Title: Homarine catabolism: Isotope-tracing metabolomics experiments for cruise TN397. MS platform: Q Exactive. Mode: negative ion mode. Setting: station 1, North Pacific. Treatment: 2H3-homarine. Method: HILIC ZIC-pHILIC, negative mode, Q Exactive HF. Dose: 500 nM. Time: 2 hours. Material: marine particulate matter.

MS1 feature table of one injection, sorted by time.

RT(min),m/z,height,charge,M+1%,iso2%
4.92,249.1774,6.9e4,-,-,-
4.92,129.0547,5.7e4,-,-,-
4.92,212.2350,4.8e4,-,-,-
4.94,248.7662,8.6e4,-,-,-
4.94,205.0727,7.6e4,-,-,-
4.94,79.9562,6.7e4,-,-,-
4.94,106.0967,5.6e4,-,-,-
4.95,211.9118,7.4e4,-,-,-
4.97,171.1383,8.6e4,-,-,-
4.97,239.1400,6.6e4,-,-,-
4.97,94.9307,6.5e4,-,-,-
4.97,311.1692,4.4e4,-,-,-
4.98,152.0821,5.1e4,-,-,-
5.00,106.0200,3.7e4,-,-,-
5.02,134.0714,3.7e5,-,-,-
5.02,162.0777,2.8e5,-,-,-
5.02,191.0570,5.1e4,-,-,-
5.03,67.0289,4.1e5,-,-,-
5.03,149.0460,3.2e5,-,-,-
5.03,121.0397,3.1e5,-,-,-
5.03,110.0430,2.1e5,-,-,-
5.03,113.0345,1.9e5,-,-,-
5.03,85.0396,1.6e5,-,-,-
5.03,94.0399,1.5e5,-,-,-
5.03,137.0459,1.4e5,-,-,-
5.03,94.0035,1.2e5,-,-,-
5.03,137.0711,9.7e4,-,-,-
5.03,164.0652,8.8e4,-,-,-
5.03,96.0192,8.7e4,-,-,-
5.03,132.0387,7.3e4,-,-,-
5.03,199.1699,6.9e4,-,-,-
5.03,180.0776,6.7e4,-,-,-
5.03,141.0660,6.7e4,-,-,-
5.03,126.0664,5.6e4,-,-,-
5.03,200.0575,5.5e4,-,-,-
5.03,231.1003,5.2e4,-,-,-
5.03,115.0058,5.2e4,-,-,-
5.05,221.1546,6.5e4,-,-,-
5.08,176.0935,6.8e4,-,-,-
5.08,77.9685,4.9e4,-,-,-
5.08,249.0979,4.8e4,-,-,-
5.08,124.0547,4.7e4,-,-,-
5.08,187.0983,4.6e4,-,-,-
5.09,214.0790,6.0e4,-,-,-
5.09,222.9699,4.9e4,-,-,-
5.09,239.1131,4.8e4,-,-,-
5.11,228.0889,9.3e4,-,-,-
5.11,207.0658,5.7e4,-,-,-
5.12,203.0934,1.1e5,-,-,-
5.12,110.0713,9.1e4,-,-,-
5.12,117.0547,5.2e4,-,-,-
5.14,82.9598,7.5e4,-,-,-
5.14,116.0342,6.1e4,-,-,-
5.14,132.0195,6.0e4,-,-,-
5.17,139.9372,7.0e4,-,-,-
5.17,157.0115,5.8e4,-,-,-
5.17,122.0543,5.0e4,-,-,-
5.18,336.3275,5.9e4,-,-,-
5.18,183.9511,4.8e4,-,-,-
5.18,168.0771,4.6e4,-,-,-
5.18,165.0408,4.0e4,-,-,-
5.20,69.0082,3.6e5,-,-,-
5.20,68.0242,1.2e5,-,-,-
5.20,226.9620,5.1e4,-,-,-
5.21,103.0291,7.8e4,-,-,-
5.21,187.0982,5.6e4,-,-,-
5.21,200.0573,5.6e4,-,-,-
5.21,158.0352,5.2e4,-,-,-
5.23,134.0462,3.9e5,-,-,-
5.23,182.0466,4.2e4,-,-,-
5.24,214.0813,1.2e5,-,-,-
5.24,100.0029,5.6e4,-,-,-
5.24,111.9364,3.9e4,-,-,-
5.27,109.9409,8.3e4,-,-,-
5.27,82.0480,6.4e4,-,-,-
5.27,207.0659,6.3e4,-,-,-
5.27,141.0661,5.7e4,-,-,-
5.27,239.1399,5.0e4,-,-,-
5.30,237.0893,6.2e4,-,-,-
5.30,119.0434,6.0e4,-,-,-
5.32,89.0134,3.4e5,-,-,-
5.32,174.0779,2.0e5,-,-,-
5.32,94.0287,1.9e5,-,-,-
5.32,117.0197,1.7e5,-,-,-
5.32,94.0399,1.6e5,-,-,-
5.32,142.0401,1.2e5,-,-,-
5.32,196.0625,1.1e5,-,-,-
5.32,213.0735,1.1e5,-,-,-
5.32,227.1048,9.2e4,-,-,-
5.32,79.9562,8.0e4,-,-,-
5.32,241.0844,6.9e4,-,-,-
5.32,215.1045,6.0e4,-,-,-
5.32,162.0301,5.6e4,-,-,-
5.32,172.0703,5.4e4,-,-,-
5.32,179.0934,5.1e4,-,-,-
5.32,108.0323,5.0e4,-,-,-
5.32,215.0094,4.3e4,-,-,-
5.32,197.0828,3.9e4,-,-,-
5.33,80.0242,1.2e5,-,-,-
5.33,179.0568,6.3e4,-,-,-
5.33,148.0701,6.2e4,-,-,-
5.33,189.0889,5.9e4,-,-,-
5.33,115.0139,5.3e4,-,-,-
5.35,214.0804,9.6e4,-,-,-
5.35,137.0540,5.8e4,-,-,-
5.35,180.0775,5.5e4,-,-,-
5.35,192.0887,5.4e4,-,-,-
5.35,125.0540,4.2e4,-,-,-
5.37,61.0012,4.5e5,-,-,-
5.37,61.0271,9.7e4,-,-,-
5.38,164.0651,4.2e4,-,-,-
5.40,96.0192,8.3e4,-,-,-
5.40,171.1383,5.8e4,-,-,-
5.40,158.0351,4.8e4,-,-,-
5.44,293.1762,7.3e4,-,-,-
5.44,107.0604,5.6e4,-,-,-
5.46,135.9700,1.0e5,-,-,-
5.46,249.1780,4.3e4,-,-,-
5.47,73.0157,2.2e5,-,-,-
5.47,199.1699,6.8e4,-,-,-
5.49,226.9608,4.9e4,-,-,-
5.49,93.0196,3.9e4,-,-,-
5.50,473.2829,6.1e4,-,-,-
5.50,112.0141,5.6e4,-,-,-
5.50,158.0546,4.0e4,-,-,-
5.52,61.0174,4.0e5,-,-,-
5.52,61.0028,1.5e5,-,-,-
5.52,248.7662,5.8e4,-,-,-
5.53,125.0347,2.3e5,-,-,-
5.53,83.0320,6.6e4,-,-,-
5.55,136.9475,4.8e4,-,-,-
5.56,215.1047,7.2e4,-,-,-
5.56,82.0480,6.4e4,-,-,-
5.58,213.0735,8.2e4,-,-,-
5.58,221.1546,5.3e4,-,-,-
5.59,115.0291,1.4e5,-,-,-
5.59,132.0387,8.7e4,-,-,-
5.59,158.0351,5.2e4,-,-,-
5.61,185.0827,1.5e5,-,-,-
5.61,108.0444,6.1e4,-,-,-
5.61,182.0466,5.0e4,-,-,-
5.61,120.0431,4.8e4,-,-,-
5.64,115.0139,3.6e4,-,-,-
5.65,249.9702,2.3e5,-,-,-
5.65,61.0048,6.5e4,-,-,-
5.65,129.0548,5.2e4,-,-,-
5.65,226.0845,4.9e4,-,-,-
5.67,137.9396,4.6e5,-,-,-
5.67,93.0083,4.0e5,-,-,-
5.67,121.0397,3.6e5,-,-,-
5.67,144.0558,3.6e5,-,-,-
5.67,161.0825,2.9e5,-,-,-
5.67,123.0666,2.8e5,-,-,-
5.67,111.0189,2.6e5,-,-,-
5.67,148.0620,2.0e5,-,-,-
5.67,119.0241,2.0e5,-,-,-
5.67,165.0775,1.9e5,-,-,-
5.67,187.0620,1.9e5,-,-,-
5.67,183.0671,1.7e5,-,-,-
5.67,143.0354,1.3e5,-,-,-
5.67,158.0716,1.3e5,-,-,-
5.67,117.0448,1.2e5,-,-,-
5.67,228.0888,1.2e5,-,-,-
5.67,96.0444,1.1e5,-,-,-
5.67,174.0666,1.1e5,-,-,-
5.67,149.0825,1.1e5,-,-,-
5.67,218.1046,9.9e4,-,-,-
5.67,169.0513,8.6e4,-,-,-
5.67,131.0434,7.8e4,-,-,-
5.67,224.0939,6.2e4,-,-,-
5.67,180.0775,6.2e4,-,-,-
5.67,131.0605,5.5e4,-,-,-
5.68,173.0826,3.5e5,-,-,-
5.68,116.0244,3.3e5,-,-,-
5.68,198.0782,2.4e5,-,-,-
5.68,119.0604,2.4e5,-,-,-
5.68,146.0351,1.8e5,-,-,-
5.68,135.0302,1.7e5,-,-,-
5.68,122.0713,1.3e5,-,-,-
5.68,188.0573,1.2e5,-,-,-
5.70,191.0933,1.5e5,-,-,-
5.70,239.1400,7.8e4,-,-,-
5.70,83.0433,7.7e4,-,-,-
5.70,336.3277,6.5e4,-,-,-
5.70,217.0842,5.9e4,-,-,-
5.71,154.0865,1.2e5,-,-,-
5.71,140.9854,9.8e4,-,-,-
5.71,116.9334,8.9e4,-,-,-
5.71,158.0544,7.4e4,-,-,-
5.71,97.0509,4.8e4,-,-,-
5.73,151.0505,9.3e4,-,-,-
5.73,119.0478,8.3e4,-,-,-
5.73,148.0701,6.1e4,-,-,-
5.73,119.0434,5.8e4,-,-,-
5.73,177.0411,5.4e4,-,-,-
5.75,172.0622,3.9e5,-,-,-
5.75,189.0777,3.1e5,-,-,-
5.75,133.0398,2.3e5,-,-,-
5.75,160.0509,2.2e5,-,-,-
5.75,213.0890,2.0e5,-,-,-
